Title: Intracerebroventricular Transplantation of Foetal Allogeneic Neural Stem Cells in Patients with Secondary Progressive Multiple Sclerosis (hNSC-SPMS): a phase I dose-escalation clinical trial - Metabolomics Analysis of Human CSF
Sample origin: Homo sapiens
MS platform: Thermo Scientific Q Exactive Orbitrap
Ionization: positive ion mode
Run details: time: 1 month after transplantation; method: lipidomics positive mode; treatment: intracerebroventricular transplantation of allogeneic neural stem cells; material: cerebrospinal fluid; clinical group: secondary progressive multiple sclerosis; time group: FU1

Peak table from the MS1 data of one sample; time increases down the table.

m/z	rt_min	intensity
475.1850	2.34	1.8e5
415.3409	2.34	1.3e5
408.1168	2.34	7.0e4
221.0843	2.36	1.1e5
610.1811	2.36	5.8e4
655.1305	2.38	3.3e5
627.7608	2.38	2.6e5
698.2728	2.38	1.9e5
628.6409	2.38	1.9e5
727.1085	2.38	1.5e5
334.3100	2.38	1.3e5
168.1020	2.38	8.4e4
381.2972	2.44	2.4e5
718.2074	2.44	2.4e5
783.1628	2.44	1.3e5
341.3052	2.44	1.2e5
359.3148	2.44	1.2e5
720.2044	2.44	9.4e4
619.0970	2.47	8.4e4
247.0040	2.47	8.0e4
589.1213	2.49	2.2e5
597.1141	2.49	1.2e5
506.1052	2.49	9.1e4
181.0710	2.49	8.0e4
655.1678	2.49	7.8e4
507.1566	2.51	2.9e5
579.1959	2.51	2.9e5
523.1328	2.51	2.3e5
757.2546	2.51	1.9e5
563.1644	2.51	1.3e5
695.1380	2.51	1.3e5
319.2994	2.51	1.1e5
575.1046	2.51	8.9e4
536.1650	2.51	6.0e4
187.1442	2.51	5.3e4
651.1020	2.53	2.5e5
436.3420	2.53	2.4e5
700.2523	2.53	2.0e5
491.0344	2.53	1.9e5
507.0663	2.53	1.8e5
429.2398	2.53	1.6e5
840.1557	2.53	1.6e5
567.1236	2.53	1.6e5
581.1029	2.53	1.5e5
447.3465	2.53	1.4e5
261.1482	2.53	1.2e5
639.1614	2.53	1.1e5
492.4046	2.53	8.6e4
803.5412	2.53	7.2e4
454.2923	2.53	6.9e4
623.1315	2.53	5.2e4
206.1751	2.53	3.4e4
651.1443	2.55	2.1e5
772.2902	2.55	2.1e5
652.1456	2.55	1.7e5
912.1956	2.55	1.4e5
695.0952	2.57	1.4e5
696.0957	2.57	1.0e5
673.1128	2.57	7.8e4
259.1903	2.57	5.8e4
895.2543	2.59	7.1e4
855.2287	2.59	6.3e4
522.1179	2.59	5.8e4
155.1179	2.59	3.0e4
508.1899	2.61	1.1e5
578.1263	2.61	3.8e4
406.1380	2.61	3.1e4
632.1920	2.63	2.0e5
729.1873	2.63	6.6e4
672.2172	2.63	5.4e4
262.9818	2.63	4.1e4
669.1538	2.65	2.6e5
924.2690	2.65	2.0e5
647.1652	2.65	2.0e5
965.2959	2.65	2.0e5
321.3152	2.65	1.9e5
670.2423	2.65	1.6e5
821.2159	2.65	8.7e4
312.3260	2.65	7.0e4
634.1484	2.65	5.3e4
136.7345	2.65	4.3e4
247.1665	2.65	3.3e4
758.5695	2.68	1.1e5
804.2632	2.70	1.7e5
419.3154	2.70	1.6e5
741.1944	2.70	1.5e5
797.1610	2.70	1.4e5
633.1924	2.70	6.6e4
368.4250	2.70	5.8e4
728.1422	2.70	3.7e4
780.1898	2.72	2.9e5
822.2167	2.72	7.1e4
784.5835	2.72	3.6e4
204.1595	2.72	2.7e4
614.1636	2.74	6.9e4
760.5848	2.76	2.0e5
366.3733	2.76	1.4e5
745.1529	2.76	1.2e5
1040.3156	2.76	6.7e4
433.3315	2.76	4.7e4
521.1835	2.76	3.8e4
598.2000	2.76	2.3e4
199.1442	2.76	2.1e4
399.3466	2.76	2.1e4
154.0863	2.76	2.0e4
803.2064	2.78	1.1e5
711.4937	2.78	8.5e4
767.1354	2.78	7.2e4
286.0993	2.80	2.1e4
912.1967	2.83	1.5e5
953.2236	2.83	1.3e5
340.3576	2.83	3.8e4
261.1306	2.83	2.7e4
447.3470	2.85	2.0e5
469.3289	2.85	3.5e4
505.4001	2.87	5.9e4
273.1674	2.87	2.6e4
512.4162	2.87	1.8e4
685.1862	2.89	1.4e5
686.1842	2.89	1.3e5
687.1838	2.89	1.0e5
965.2963	2.91	2.5e5
595.1367	2.91	2.3e5
924.2696	2.91	1.9e5
703.5747	2.91	1.4e5
790.2478	2.91	1.1e5
655.1944	2.91	1.1e5
667.1764	2.91	1.1e5
707.1690	2.91	1.1e5
831.2747	2.91	8.6e4
657.1928	2.91	4.1e4
167.1181	2.91	2.1e4
664.4571	2.94	9.0e4
732.5535	2.94	8.1e4
806.5696	2.94	5.4e4
241.0260	2.94	2.8e4
200.0232	2.94	2.3e4
166.0516	2.94	2.1e4
782.5690	2.96	1.9e5
226.1094	2.96	2.2e4
758.5693	2.98	1.7e5
852.2289	2.98	1.6e5
893.2558	2.98	1.3e5
179.0766	2.98	3.5e4
817.1928	2.98	3.4e4
227.1060	2.98	3.1e4
201.0024	2.98	2.2e4
210.1490	2.98	2.0e4
204.1597	2.98	2.0e4
241.0858	3.00	1.6e5
784.5843	3.00	8.9e4
342.0714	3.00	7.3e4
241.0360	3.00	6.3e4
1039.3151	3.00	6.2e4
158.0127	3.00	6.0e4
1041.3144	3.00	5.3e4
176.9832	3.00	5.0e4
242.1238	3.00	3.2e4
167.0486	3.00	2.7e4
226.0593	3.00	2.5e4
172.9758	3.00	2.5e4
328.0909	3.00	2.4e4
570.4579	3.00	2.3e4
169.0973	3.00	1.8e4
263.1342	3.02	9.0e4
201.0973	3.02	5.8e4
204.1138	3.04	1.2e5
326.0937	3.04	8.0e4
185.0858	3.04	4.0e4
202.1290	3.04	3.6e4
361.0416	3.04	3.5e4
222.0051	3.04	3.2e4
362.1042	3.04	3.1e4
244.1146	3.04	3.0e4
206.0276	3.04	2.5e4
264.1722	3.07	1.5e5
810.6006	3.07	7.0e4
221.0873	3.07	4.3e4
203.0768	3.07	3.2e4
399.3467	3.07	2.1e4
227.2006	3.07	2.0e4
258.1016	3.07	1.9e4
221.1235	3.09	1.8e5
261.1550	3.09	7.5e4
786.6007	3.09	7.3e4
303.0778	3.09	5.9e4
260.0808	3.09	4.7e4
277.1328	3.09	2.1e4
140.9858	3.11	9.1e4
473.2650	3.11	5.6e4
301.0449	3.11	5.5e4
201.0630	3.11	4.9e4
522.5975	3.11	3.4e4
322.9902	3.11	2.8e4
519.3437	3.11	2.6e4
327.0952	3.11	2.6e4
285.0665	3.11	2.1e4
154.0864	3.11	1.8e4
345.1247	3.13	2.5e5
200.9968	3.13	9.7e4
159.0328	3.13	7.2e4
367.0703	3.13	5.2e4
199.0756	3.13	4.3e4
219.0542	3.13	3.3e4
379.0748	3.13	2.1e4
183.0480	3.13	1.8e4
361.1022	3.15	1.4e5
260.1536	3.15	7.4e4
160.0169	3.15	5.0e4
228.0829	3.15	3.9e4
241.1227	3.15	3.6e4
303.1140	3.15	3.4e4
221.1600	3.15	3.4e4
222.1240	3.15	2.4e4
319.0918	3.15	2.4e4
459.2854	3.15	2.4e4
265.1752	3.15	2.3e4
380.0729	3.15	2.1e4
204.0525	3.15	1.9e4
205.1106	3.17	1.7e5
750.5584	3.17	1.3e5
265.1682	3.17	1.3e5
177.0436	3.17	1.2e5
680.4805	3.17	8.9e4
143.0551	3.17	6.4e4
764.5740	3.17	5.1e4
319.0554	3.17	5.0e4
142.0350	3.17	4.2e4
383.0476	3.17	3.9e4
184.0569	3.17	3.8e4
568.5669	3.17	3.0e4
182.0223	3.17	2.7e4
258.1381	3.17	2.7e4
223.1212	3.17	2.7e4
217.0750	3.17	2.5e4
361.0774	3.17	2.4e4
221.1347	3.17	1.9e4
199.0014	3.20	2.5e5
219.0303	3.20	2.0e5
158.9725	3.20	5.1e4
237.1011	3.20	4.7e4
177.0800	3.20	4.5e4
216.0910	3.20	4.4e4
180.9785	3.20	2.4e4
201.1085	3.20	2.4e4
195.0542	3.20	2.3e4
157.9747	3.20	2.3e4
244.1908	3.20	2.0e4
218.1066	3.22	1.1e5
512.5041	3.22	7.8e4
175.0643	3.22	5.7e4
377.0798	3.22	2.5e4
348.0991	3.22	2.1e4
212.1283	3.22	1.7e4
279.1481	3.24	1.9e5
550.6289	3.24	1.3e5
218.0702	3.24	1.0e5
247.1141	3.24	6.3e4
158.0490	3.24	5.3e4
345.0996	3.24	5.3e4
279.1845	3.24	3.9e4
279.1119	3.24	3.7e4
244.0607	3.24	3.6e4
260.0568	3.24	3.3e4
217.1113	3.24	3.3e4
360.0440	3.24	2.5e4
239.1261	3.24	2.3e4
205.0672	3.24	2.3e4
198.0803	3.24	2.0e4
190.1439	3.24	2.0e4
155.9955	3.24	1.7e4
263.1454	3.26	1.2e5
181.0146	3.26	7.0e4
237.1376	3.26	5.9e4
235.1220	3.26	5.7e4
183.0617	3.26	5.2e4
219.0655	3.26	4.6e4
200.0959	3.26	4.4e4
277.1689	3.26	3.5e4
266.1449	3.26	3.3e4
219.1271	3.26	3.2e4
205.1172	3.26	2.3e4
319.0175	3.26	2.1e4
297.2427	3.26	2.0e4
221.0447	3.26	1.8e4
551.5036	3.28	4.3e4
219.1443	3.28	2.8e4
180.0454	3.28	2.3e4
540.5355	3.31	1.0e5
205.0859	3.31	4.0e4
200.0345	3.31	2.7e4
174.1127	3.31	2.3e4
258.1016	3.31	2.1e4
187.0565	3.33	2.4e4
199.1443	3.33	1.8e4
579.5349	3.35	1.0e5
614.5722	3.35	8.0e4
144.1020	3.35	2.4e4
206.1753	3.35	2.1e4
373.0798	3.35	2.1e4
167.1181	3.35	1.8e4
161.0144	3.37	2.7e4
140.9958	3.37	2.2e4
568.5666	3.39	5.9e4
601.4869	3.39	3.5e4
259.0967	3.39	2.7e4
238.0611	3.39	2.6e4
607.5660	3.41	8.1e4
656.5825	3.41	4.8e4
263.0918	3.41	4.7e4
341.3054	3.41	4.6e4
471.2145	3.41	4.6e4
203.0627	3.41	2.7e4
647.4590	3.44	1.2e5
642.6035	3.44	6.7e4
363.1567	3.44	4.4e4
266.1198	3.44	3.0e4
197.0222	3.44	2.9e4
496.3403	3.44	2.5e4
188.1282	3.44	2.3e4
547.2251	3.44	2.2e4
1055.2986	3.46	5.7e4
684.6136	3.46	4.9e4
199.0392	3.46	4.2e4
738.5914	3.46	3.7e4
501.2335	3.46	2.6e4
399.3468	3.46	2.4e4
602.4891	3.46	1.9e4
204.1597	3.46	1.8e4
423.2142	3.48	1.0e5
483.2721	3.48	7.2e4
1128.3164	3.48	5.9e4
453.2249	3.48	2.5e4
279.1232	3.50	2.7e4
457.1536	3.50	2.6e4
381.1673	3.52	1.8e5
660.6142	3.52	1.4e5
1203.3364	3.52	4.9e4
1202.3356	3.52	3.9e4
685.6357	3.52	3.2e4
239.0758	3.52	2.2e4
441.2250	3.54	2.0e5
489.2251	3.54	1.1e5
727.6817	3.54	8.4e4
448.9787	3.54	8.2e4
433.0048	3.54	6.4e4
1277.3547	3.54	4.3e4
218.9434	3.54	3.4e4
316.9205	3.54	2.8e4
382.9495	3.54	2.6e4
674.6297	3.57	4.6e4
740.6767	3.57	3.7e4
416.2152	3.57	2.6e4
284.9725	3.59	1.7e5
530.9819	3.59	9.3e4
300.9464	3.59	8.4e4
546.9559	3.59	7.5e4
515.0079	3.59	7.2e4
464.9528	3.59	7.2e4
612.9848	3.59	4.2e4
628.9589	3.59	3.8e4
366.9756	3.59	3.8e4
562.9295	3.59	3.6e4
694.9879	3.59	3.5e4
480.9266	3.59	3.3e4
699.6502	3.59	3.2e4
710.9617	3.59	3.0e4
597.0109	3.59	2.8e4
441.1899	3.59	2.0e4
768.7073	3.61	6.3e4
804.7109	3.63	6.0e4
782.7229	3.63	5.8e4
198.1854	3.63	2.4e4
657.6047	3.63	2.0e4
447.0997	3.63	1.9e4
769.6740	3.65	1.4e5
796.7385	3.65	1.2e5
822.7536	3.65	5.1e4
559.4940	3.65	3.1e4
531.2724	3.65	2.6e4
279.2320	3.65	1.8e4
520.1854	3.65	1.7e4
810.7543	3.67	7.2e4
312.3261	3.67	3.2e4
394.3460	3.67	2.1e4
367.3765	3.67	2.0e4
359.1857	3.67	2.0e4
824.7697	3.70	1.0e5
902.8164	3.70	5.8e4
442.2284	3.70	5.6e4
838.7859	3.70	4.3e4
876.8005	3.70	4.1e4
850.7850	3.70	3.4e4
261.1485	3.70	2.6e4
195.0876	3.70	1.6e4
968.7702	3.72	6.9e4
852.8009	3.72	5.1e4
734.3898	3.72	2.6e4
473.2898	3.72	2.6e4
252.1310	3.72	1.9e4
